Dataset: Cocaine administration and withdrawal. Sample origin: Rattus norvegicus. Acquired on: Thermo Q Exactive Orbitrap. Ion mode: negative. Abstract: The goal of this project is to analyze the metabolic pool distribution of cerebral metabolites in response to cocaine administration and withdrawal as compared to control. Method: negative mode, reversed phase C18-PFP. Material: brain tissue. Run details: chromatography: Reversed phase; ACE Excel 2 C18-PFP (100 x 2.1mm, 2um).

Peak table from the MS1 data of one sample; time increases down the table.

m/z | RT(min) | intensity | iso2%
309.1 | 2.58 | 9.6e4 | 7
414.1 | 2.62 | 1.6e5 | 6
389.1 | 2.64 | 1.0e6 | 8
194.2 | 2.64 | 9.7e4 | -
801.1 | 2.64 | 5.3e4 | -
225.2 | 2.68 | 5.9e4 | -
424.1 | 2.71 | 5.6e4 | 7
422.1 | 2.71 | 4.5e4 | -
446.2 | 2.72 | 2.3e5 | 8
222.7 | 2.72 | 4.5e4 | -
414.1 | 2.74 | 1.0e6 | 3
828.9 | 2.74 | 2.3e5 | 14
851.1 | 2.74 | 5.5e4 | -
335.1 | 2.75 | 7.3e4 | 10
187.0 | 2.75 | 9.9e4 | 6
400.2 | 2.78 | 6.3e4 | 9
337.2 | 2.87 | 8.1e4 | 7
471.1 | 2.91 | 1.6e5 | 13
419.1 | 2.91 | 1.1e5 | -
427.3 | 2.91 | 5.5e4 | 22
822.9 | 2.91 | 5.5e4 | 22
198.1 | 2.91 | 4.1e6 | -
200.0 | 2.91 | 1.3e6 | 1
396.8 | 2.91 | 1.2e6 | -
398.9 | 2.91 | 6.1e5 | 21
821.0 | 2.91 | 1.2e5 | -
819.0 | 2.91 | 7.9e4 | -
421.1 | 2.91 | 7.0e4 | 27
620.2 | 2.91 | 5.3e4 | -
618.1 | 2.91 | 5.1e4 | -
474.3 | 2.92 | 4.0e4 | 30
371.1 | 2.93 | 1.6e5 | 5
736.1 | 2.93 | 1.4e5 | -
443.9 | 2.93 | 6.8e4 | -
360.1 | 2.93 | 6.6e5 | -
362.1 | 2.93 | 2.4e5 | 3
898.0 | 2.93 | 8.2e4 | -
537.1 | 2.93 | 6.3e4 | 21
608.0 | 2.93 | 5.7e4 | 14
245.1 | 2.94 | 2.6e5 | 2
605.9 | 2.94 | 1.4e5 | -
491.0 | 2.94 | 4.4e4 | 7
721.0 | 2.95 | 3.3e5 | -
723.0 | 2.95 | 2.0e5 | 28
745.1 | 2.95 | 4.9e4 | -
743.1 | 2.96 | 5.9e4 | -
735.9 | 3.00 | 6.9e4 | -
255.1 | 3.01 | 7.1e5 | 1
751.0 | 3.01 | 2.6e5 | 17
375.2 | 3.01 | 5.0e4 | -
528.3 | 3.02 | 1.3e5 | 6
773.1 | 3.02 | 4.2e4 | -
350.1 | 3.03 | 9.8e4 | 8
726.1 | 3.03 | 5.8e4 | 20
471.2 | 3.03 | 8.1e4 | 8
471.2 | 3.07 | 5.8e4 | -
265.1 | 3.09 | 6.9e5 | 6
530.9 | 3.09 | 1.7e5 | 13
558.7 | 3.10 | 4.4e4 | -
293.1 | 3.10 | 1.9e5 | 7
226.0 | 3.13 | 1.2e5 | -
228.1 | 3.13 | 4.2e4 | -
244.0 | 3.14 | 1.0e6 | 1
242.0 | 3.14 | 1.0e6 | -
486.8 | 3.14 | 3.6e5 | -
484.8 | 3.14 | 2.0e5 | -
488.8 | 3.14 | 2.0e5 | 5
486.2 | 3.14 | 1.4e5 | -
509.0 | 3.14 | 7.8e4 | -
507.0 | 3.14 | 5.2e4 | -
998.7 | 3.15 | 4.6e4 | -
511.0 | 3.15 | 4.5e4 | 8
528.3 | 3.15 | 3.4e5 | 6
409.3 | 3.27 | 4.5e4 | 9
337.1 | 3.28 | 1.6e5 | 3
431.2 | 3.39 | 4.9e4 | 11
894.9 | 3.46 | 6.8e4 | 14
895.1 | 3.47 | 7.8e4 | -
329.2 | 3.50 | 5.0e4 | -
451.4 | 3.62 | 1.6e5 | 6
513.1 | 3.62 | 1.4e5 | 6
915.8 | 3.68 | 5.0e4 | 13
257.2 | 3.75 | 6.5e4 | 4
997.8 | 3.76 | 5.1e4 | -
969.3 | 3.80 | 1.3e5 | -
457.2 | 3.83 | 9.9e4 | 11
987.8 | 3.86 | 1.3e5 | 7
998.8 | 3.87 | 4.6e4 | -
413.3 | 3.94 | 4.7e4 | 14
981.3 | 3.96 | 7.4e4 | 9
980.7 | 3.97 | 1.0e5 | -
991.9 | 3.97 | 4.2e4 | 9
158.2 | 4.07 | 2.8e6 | 1
355.1 | 4.07 | 7.2e4 | 6
157.4 | 4.08 | 4.8e5 | -
156.3 | 4.08 | 7.2e4 | -
487.3 | 4.12 | 9.6e5 | 5
243.3 | 4.12 | 2.5e5 | -
509.3 | 4.12 | 1.3e5 | 8
997.5 | 4.12 | 7.4e4 | 22
